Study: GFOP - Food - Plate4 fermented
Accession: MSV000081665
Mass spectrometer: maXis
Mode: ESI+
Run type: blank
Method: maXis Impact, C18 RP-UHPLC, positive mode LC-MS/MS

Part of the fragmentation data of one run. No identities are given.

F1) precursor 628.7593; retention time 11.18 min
very strong (60-100%): m/z 628.763
medium (5-25%): m/z 158.965

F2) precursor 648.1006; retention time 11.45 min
very strong (60-100%): m/z 648.108
medium (5-25%): m/z 645.543 / 646.550

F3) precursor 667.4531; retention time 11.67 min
very strong (60-100%): m/z 667.447
medium (5-25%): m/z 132.987 / 651.771
weak (0-5%): m/z 423.263

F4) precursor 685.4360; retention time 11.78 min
very strong (60-100%): m/z 685.436

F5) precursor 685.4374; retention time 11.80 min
very strong (60-100%): m/z 685.437
weak (0-5%): m/z 683.434

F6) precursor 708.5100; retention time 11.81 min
very strong (60-100%): m/z 551.330 / 607.393 / 663.453
strong (25-60%): m/z 495.268 / 552.334 / 608.398 / 664.460
medium (5-25%): m/z 135.004 / 203.055 / 439.207 / 496.270 / 553.338 / 609.402 / 665.452

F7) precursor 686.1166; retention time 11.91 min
very strong (60-100%): m/z 686.116
medium (5-25%): m/z 158.962 / 475.285 / 533.324 / 670.785 / 671.445 / 683.423

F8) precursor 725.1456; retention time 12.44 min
very strong (60-100%): m/z 725.147
medium (5-25%): m/z 135.003 / 603.525 / 685.430 / 686.438

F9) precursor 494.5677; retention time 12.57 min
very strong (60-100%): m/z 494.567
weak (0-5%): m/z 132.988 / 135.003 / 492.555

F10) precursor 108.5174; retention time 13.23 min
very strong (60-100%): m/z 57.937 / 97.010 / 99.949
strong (25-60%): m/z 72.937 / 88.004 / 90.947 / 96.010 / 101.948 / 106.015
medium (5-25%): m/z 84.947
